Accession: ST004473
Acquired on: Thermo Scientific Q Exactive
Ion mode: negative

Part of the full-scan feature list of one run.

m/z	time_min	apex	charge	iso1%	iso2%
327.916	10.19	4.2e4	-	-	-
320.143	10.19	4.1e4	-	-	-
280.957	10.19	4.0e4	-	-	-
155.108	10.19	3.6e4	-	-	-
90.971	10.22	3.1e5	-	-	-
201.113	10.22	1.2e5	-	-	-
134.061	10.22	1.2e5	-	-	-
94.030	10.22	8.2e4	-	-	-
132.030	10.22	8.0e4	-	-	-
142.996	10.22	7.7e4	-	-	-
204.913	10.22	5.5e4	-	-	-
96.960	10.22	5.1e4	-	-	-
112.937	10.22	4.1e4	-	-	-
122.994	10.22	3.7e4	-	-	-
182.010	10.22	3.6e4	-	-	-
221.067	10.24	1.9e5	-	-	-
237.092	10.24	1.8e5	-	-	-
127.077	10.24	1.6e5	-	-	-
105.019	10.24	1.4e5	-	-	-
108.022	10.24	1.2e5	-	-	-
182.057	10.24	7.3e4	-	-	-
192.061	10.24	6.9e4	-	-	-
108.029	10.24	6.9e4	-	-	-
133.014	10.24	5.9e4	-	-	-
139.043	10.24	5.3e4	-	-	-
125.097	10.24	5.3e4	-	-	-
155.071	10.24	5.1e4	-	-	-
218.044	10.24	4.6e4	-	-	-
110.025	10.24	4.5e4	-	-	-
143.916	10.24	4.2e4	-	-	-
152.072	10.24	4.0e4	-	-	-
122.968	10.24	3.8e4	-	-	-
154.966	10.24	3.8e4	-	-	-
117.929	10.26	2.5e5	1	6	-
171.066	10.26	2.5e5	-	-	-
99.926	10.26	1.7e5	-	-	-
195.906	10.26	1.5e5	-	-	-
114.934	10.26	1.0e5	-	-	-
72.993	10.26	9.5e4	-	-	-
224.057	10.26	8.4e4	-	-	-
272.883	10.26	8.1e4	-	-	-
343.072	10.26	7.0e4	-	-	-
171.041	10.26	6.9e4	-	-	-
259.057	10.26	6.2e4	-	-	-
109.030	10.26	5.0e4	-	-	-
173.057	10.26	4.9e4	-	-	-
315.114	10.26	4.6e4	-	-	-
217.108	10.26	4.4e4	-	-	-
157.051	10.26	4.3e4	-	-	-
215.093	10.26	4.2e4	-	-	-
192.911	10.26	3.9e4	-	-	-
221.093	10.26	3.9e4	-	-	-
213.077	10.26	3.9e4	-	-	-
200.068	10.26	3.8e4	-	-	-
348.140	10.29	3.1e5	1	9	-
160.089	10.29	9.8e4	-	-	-
135.895	10.29	9.0e4	-	-	-
118.927	10.29	6.2e4	-	-	-
287.065	10.29	5.5e4	-	-	-
283.142	10.29	5.4e4	-	-	-
136.892	10.31	2.5e5	-	-	-
173.082	10.31	2.1e5	-	-	-
189.077	10.31	4.8e4	-	-	-
132.900	10.31	4.4e4	-	-	-
130.041	10.36	2.7e5	-	-	-
235.073	10.36	1.2e5	-	-	-
140.964	10.36	7.5e4	-	-	-
122.072	10.36	6.3e4	-	-	-
313.120	10.38	2.3e5	1	21	-
236.953	10.38	1.3e5	-	-	-
308.013	10.38	1.0e5	-	-	-
166.062	10.38	5.5e4	-	-	-
432.084	10.38	4.5e4	-	-	-
130.061	10.41	6.4e4	-	-	-
281.108	10.43	2.8e5	1	12	-
145.014	10.43	2.2e5	-	-	-
251.097	10.43	9.9e4	-	-	-
115.921	10.43	7.3e4	-	-	-
421.079	10.43	5.9e4	-	-	-
238.025	10.45	3.6e5	1	9	38
276.055	10.45	1.8e5	-	-	-
216.043	10.45	1.1e5	-	-	-
279.992	10.45	9.7e4	-	-	-
162.056	10.45	9.3e4	-	-	-
249.981	10.45	8.2e4	-	-	-
608.160	10.45	7.8e4	-	-	-
117.035	10.45	7.4e4	-	-	-
236.002	10.45	7.0e4	-	-	-
468.100	10.45	6.0e4	-	-	-
250.982	10.45	5.3e4	-	-	-
358.024	10.45	4.6e4	-	-	-
362.018	10.45	4.3e4	-	-	-
465.126	10.45	4.2e4	-	-	-
201.077	10.45	4.1e4	-	-	-
181.064	10.48	3.5e5	1	10	6
399.097	10.48	2.5e5	1	16	-
354.032	10.48	1.9e5	-	-	-
107.050	10.48	1.9e5	-	-	-
134.061	10.48	1.4e5	-	-	-
356.029	10.48	1.2e5	-	-	-
789.235	10.48	1.2e5	1	46	-
278.044	10.48	8.9e4	-	-	-
441.081	10.48	8.8e4	-	-	-
218.023	10.48	7.7e4	-	-	-
602.153	10.48	6.5e4	-	-	-
417.060	10.48	6.0e4	-	-	-
136.077	10.48	4.8e4	-	-	-
133.053	10.48	4.4e4	-	-	-
210.932	10.48	3.6e4	-	-	-
208.935	10.50	7.3e4	-	-	-
396.079	10.50	3.6e4	-	-	-
443.078	10.50	3.6e4	-	-	-
180.992	10.53	1.3e5	-	-	-
235.954	10.53	1.2e5	-	-	-
278.001	10.53	9.6e4	-	-	-
406.108	10.55	1.0e5	-	-	-
236.024	10.55	4.3e4	-	-	-
178.984	10.57	3.9e4	-	-	-
427.087	10.60	8.7e4	1	23	-
198.954	10.60	8.6e4	-	-	-
158.127	10.62	5.3e4	-	-	-
196.994	10.64	1.5e5	-	-	-
344.073	10.64	8.8e4	-	-	-
284.052	10.67	2.5e5	1	13	-
245.043	10.67	1.7e5	-	-	-
242.041	10.67	1.2e5	-	-	-
420.105	10.67	7.6e4	1	25	-
324.044	10.67	4.9e4	-	-	-
560.166	10.67	4.4e4	-	-	-
115.007	10.67	4.2e4	-	-	-
308.013	10.69	1.4e5	1	13	-
115.004	10.72	5.1e4	-	-	-
95.980	10.74	2.3e5	-	-	-
348.006	10.74	5.2e4	-	-	-
76.970	10.76	4.1e5	-	-	-
179.989	10.76	1.5e5	-	-	-
116.056	10.76	1.0e5	-	-	-
260.007	10.79	5.4e4	-	-	-
335.102	10.79	3.6e4	-	-	-
116.090	10.81	1.4e5	-	-	-
180.145	10.81	1.0e5	-	-	-
534.152	10.81	7.8e4	-	-	-
190.040	10.81	4.8e4	-	-	-
173.045	10.81	4.5e4	-	-	-
106.041	10.83	4.0e5	-	-	-
292.034	10.83	2.0e5	-	-	-
107.036	10.83	8.1e4	-	-	-
114.056	10.83	6.9e4	-	-	-
254.107	10.83	6.6e4	-	-	-
379.092	10.83	6.3e4	-	-	-
80.012	10.83	5.2e4	-	-	-
319.128	10.83	5.2e4	-	-	-
232.013	10.83	4.8e4	-	-	-
200.054	10.86	1.9e5	-	-	-
349.092	10.86	1.7e5	-	-	-
130.135	10.86	1.6e5	-	-	-
109.041	10.86	9.7e4	-	-	-
289.071	10.86	9.5e4	-	-	-
294.029	10.86	9.5e4	-	-	-
120.016	10.86	9.4e4	-	-	-
238.067	10.86	9.2e4	-	-	-
119.947	10.86	7.1e4	-	-	-
258.921	10.86	6.8e4	-	-	-
351.087	10.86	6.7e4	-	-	-
134.866	10.86	6.6e4	-	-	-
262.029	10.86	6.2e4	-	-	-
274.061	10.86	6.1e4	-	-	-
213.015	10.86	5.1e4	-	-	-
258.083	10.86	4.6e4	-	-	-
172.142	10.86	4.2e4	-	-	-
143.108	10.88	3.9e5	-	-	-
125.900	10.88	2.7e5	-	-	-
125.899	10.88	1.8e5	-	-	-
132.868	10.88	1.6e5	-	-	-
233.151	10.88	1.5e5	-	-	-
85.029	10.88	1.2e5	-	-	-
225.015	10.88	1.0e5	-	-	-
127.897	10.88	9.6e4	-	-	-
134.865	10.88	9.2e4	-	-	-
131.071	10.88	9.0e4	-	-	-
214.049	10.88	7.5e4	-	-	-
114.937	10.88	7.3e4	-	-	-
232.050	10.88	5.6e4	-	-	-
138.988	10.88	5.5e4	-	-	-
92.928	10.88	4.3e4	-	-	-
259.119	10.88	3.8e4	-	-	-
147.947	10.90	5.9e4	-	-	-
136.863	10.90	5.0e4	-	-	-
174.030	10.90	4.0e4	-	-	-
187.061	10.90	4.0e4	-	-	-
160.935	10.90	4.0e4	-	-	-
174.955	10.90	3.6e4	-	-	-
225.052	10.93	5.0e4	-	-	-
116.096	10.93	5.0e4	-	-	-
116.204	10.93	3.9e4	-	-	-
219.176	10.95	1.5e5	-	-	-
157.098	10.95	9.8e4	-	-	-
122.022	10.95	9.0e4	-	-	-
180.030	10.95	5.6e4	-	-	-
180.926	10.95	5.3e4	-	-	-
166.957	10.95	3.5e4	-	-	-
95.010	10.97	7.4e4	-	-	-
134.973	10.97	6.8e4	-	-	-
222.016	10.97	6.7e4	-	-	-
121.014	10.97	6.4e4	-	-	-
166.015	10.97	6.0e4	-	-	-
182.989	10.97	5.6e4	-	-	-
164.035	10.97	5.2e4	-	-	-
111.009	10.97	4.2e4	-	-	-
164.978	10.97	3.5e4	-	-	-
116.086	11.02	1.7e5	-	-	-
129.092	11.02	1.6e5	-	-	-
148.953	11.02	6.3e4	-	-	-
87.020	11.02	4.3e4	-	-	-
154.947	11.04	3.1e5	-	-	-
116.087	11.04	8.8e4	-	-	-
94.951	11.04	7.2e4	-	-	-
141.092	11.04	3.9e4	-	-	-
207.945	11.04	3.7e4	-	-	-
183.005	11.07	7.9e4	-	-	-
122.967	11.07	5.5e4	-	-	-
138.020	11.09	3.6e5	-	-	-
131.035	11.09	2.6e5	-	-	-
87.045	11.09	2.3e5	-	-	-
211.000	11.09	9.4e4	-	-	-
176.984	11.09	9.0e4	-	-	-
294.904	11.09	5.5e4	-	-	-
286.974	11.09	4.5e4	-	-	-
130.135	11.12	1.9e5	-	-	-
130.041	11.12	1.6e5	-	-	-
246.981	11.12	9.3e4	-	-	-
116.972	11.12	7.2e4	-	-	-
204.913	11.12	5.7e4	-	-	-
232.979	11.12	5.5e4	-	-	-
173.957	11.12	5.1e4	-	-	-
95.010	11.14	7.2e4	-	-	-
89.051	11.14	3.8e4	-	-	-
162.960	11.16	2.7e5	-	-	-
100.986	11.16	1.2e5	-	-	-
184.968	11.16	4.0e4	-	-	-
228.932	11.19	1.8e5	-	-	-
96.977	11.19	1.7e5	-	-	-
206.950	11.19	3.6e4	-	-	-
159.015	11.19	3.6e4	-	-	-
123.989	11.21	7.8e4	-	-	-
181.009	11.24	3.2e5	-	-	-
204.971	11.24	2.0e5	-	-	-
188.939	11.24	1.8e5	-	-	-
270.943	11.24	8.7e4	-	-	-
144.975	11.24	7.9e4	-	-	-
143.991	11.24	6.9e4	-	-	-
101.981	11.24	5.3e4	-	-	-
310.935	11.24	4.0e4	-	-	-
96.985	11.26	4.1e4	-	-	-
141.070	11.28	8.2e4	-	-	-
115.040	11.31	3.1e5	-	-	-
195.906	11.31	6.6e4	-	-	-
117.037	11.31	5.3e4	-	-	-
236.953	11.33	7.0e4	-	-	-
203.023	11.33	4.6e4	-	-	-
86.025	11.35	4.4e4	-	-	-
130.040	11.38	1.7e5	-	-	-
92.006	11.38	1.6e5	-	-	-
145.030	11.40	3.5e5	-	-	-
104.035	11.40	3.0e5	-	-	-
381.107	11.40	5.5e4	-	-	-
207.031	11.40	4.6e4	-	-	-
474.138	11.40	3.9e4	-	-	-
475.134	11.42	1.6e5	-	-	-
120.987	11.42	6.4e4	-	-	-
283.998	11.42	6.3e4	-	-	-
407.137	11.42	4.6e4	-	-	-
227.005	11.42	3.9e4	-	-	-
517.181	11.42	3.7e4	-	-	-
134.047	11.45	3.8e5	-	-	-
185.154	11.45	3.0e5	-	-	-
130.040	11.45	1.5e5	-	-	-
94.039	11.45	1.2e5	-	-	-
248.973	11.45	9.1e4	-	-	-
96.960	11.45	8.0e4	-	-	-
130.061	11.45	7.5e4	-	-	-
213.186	11.45	7.0e4	-	-	-
135.030	11.45	6.2e4	-	-	-
301.152	11.45	4.6e4	-	-	-
303.012	11.45	4.4e4	-	-	-
221.156	11.45	3.5e4	-	-	-
259.077	11.47	4.2e4	-	-	-
250.076	11.49	1.5e5	-	-	-
158.061	11.49	6.9e4	-	-	-
116.035	11.49	6.5e4	-	-	-
269.086	11.49	5.9e4	-	-	-
138.067	11.49	5.5e4	-	-	-
85.018	11.49	5.3e4	-	-	-
137.987	11.49	5.2e4	-	-	-
343.066	11.49	4.8e4	-	-	-
222.057	11.49	4.8e4	-	-	-
92.044	11.49	4.6e4	-	-	-
242.052	11.49	4.3e4	-	-	-
110.976	11.49	4.1e4	-	-	-
167.997	11.49	3.9e4	-	-	-
101.013	11.49	3.7e4	-	-	-
228.205	11.49	3.6e4	-	-	-
114.934	11.52	2.1e5	-	-	-
158.939	11.52	2.0e5	-	-	-
371.387	11.52	1.8e5	-	-	-
149.113	11.52	1.7e5	-	-	-
221.158	11.52	1.7e5	-	-	-
158.034	11.52	1.5e5	-	-	-
118.927	11.52	1.2e5	-	-	-
248.196	11.52	8.1e4	-	-	-
461.149	11.52	6.3e4	-	-	-
156.067	11.52	5.8e4	-	-	-
372.129	11.52	5.5e4	-	-	-
116.969	11.52	4.9e4	-	-	-
328.104	11.52	4.6e4	-	-	-
117.078	11.52	4.5e4	-	-	-
222.047	11.54	3.7e5	-	-	-
207.058	11.54	2.5e5	-	-	-
357.110	11.54	2.0e5	1	28	-
174.038	11.54	1.6e5	-	-	-
131.035	11.54	1.5e5	-	-	-
334.128	11.54	1.2e5	-	-	-
219.010	11.54	1.1e5	-	-	-
265.148	11.54	9.0e4	-	-	-
249.069	11.54	8.9e4	-	-	-
225.054	11.54	6.8e4	-	-	-
222.943	11.54	5.2e4	-	-	-
223.156	11.54	5.1e4	-	-	-
114.992	11.54	4.7e4	-	-	-
566.235	11.54	4.5e4	-	-	-
144.027	11.54	4.4e4	-	-	-
76.039	11.56	3.8e5	-	-	-
165.059	11.56	8.8e4	-	-	-
343.075	11.56	7.6e4	-	-	-
116.035	11.56	6.9e4	-	-	-
95.976	11.56	6.6e4	-	-	-
350.156	11.56	6.3e4	-	-	-
93.039	11.56	6.1e4	-	-	-
156.005	11.56	6.0e4	-	-	-
255.090	11.56	5.9e4	-	-	-
128.005	11.56	5.8e4	-	-	-
270.093	11.56	4.6e4	-	-	-
579.226	11.56	4.6e4	-	-	-
105.073	11.59	2.1e5	-	-	-
136.001	11.59	7.8e4	-	-	-
136.024	11.59	7.4e4	-	-	-
232.085	11.59	4.8e4	-	-	-
245.140	11.59	4.6e4	-	-	-
564.234	11.61	4.1e5	-	-	-
94.039	11.61	3.0e5	-	-	-
239.077	11.61	2.5e5	-	-	-
113.024	11.61	1.5e5	-	-	-
89.015	11.61	1.4e5	-	-	-
151.059	11.61	1.1e5	-	-	-
365.147	11.61	9.8e4	-	-	-
251.048	11.61	9.7e4	-	-	-
413.116	11.61	6.9e4	-	-	-
182.066	11.61	6.1e4	-	-	-
247.948	11.61	6.1e4	-	-	-
244.216	11.61	5.9e4	-	-	-
377.909	11.61	3.7e4	-	-	-
369.153	11.63	4.0e5	-	-	-
117.033	11.63	3.7e5	-	-	-
102.046	11.63	3.7e5	-	-	-
232.077	11.63	3.5e5	-	-	-
179.038	11.63	3.5e5	-	-	-
123.005	11.63	2.9e5	-	-	-
166.996	11.63	2.7e5	-	-	-
167.135	11.63	2.6e5	-	-	-
243.091	11.63	2.3e5	-	-	-
371.389	11.63	2.3e5	-	-	-
104.062	11.63	2.2e5	-	-	-
430.178	11.63	1.8e5	-	-	-
228.082	11.63	1.1e5	-	-	-
331.114	11.63	7.9e4	-	-	-
543.193	11.63	7.3e4	-	-	-
219.046	11.63	7.0e4	-	-	-
243.972	11.63	6.8e4	-	-	-
297.153	11.63	6.6e4	-	-	-
89.992	11.63	6.0e4	-	-	-
266.076	11.63	5.5e4	-	-	-
557.243	11.63	5.4e4	-	-	-
199.098	11.63	4.9e4	-	-	-
377.139	11.66	3.6e5	-	-	-
309.132	11.66	3.4e5	-	-	-
316.171	11.66	2.9e5	-	-	-
120.057	11.66	2.8e5	-	-	-
370.931	11.66	2.6e5	-	-	-
433.160	11.66	1.9e5	-	-	-
125.053	11.66	1.6e5	-	-	-
563.231	11.66	1.4e5	-	-	-
311.169	11.66	1.3e5	-	-	-
130.041	11.66	1.2e5	-	-	-
367.154	11.66	1.1e5	-	-	-
376.143	11.66	1.0e5	-	-	-
121.033	11.66	1.0e5	-	-	-
275.108	11.66	1.0e5	-	-	-
116.026	11.66	7.9e4	-	-	-
215.033	11.66	7.3e4	-	-	-
195.051	11.66	7.0e4	-	-	-
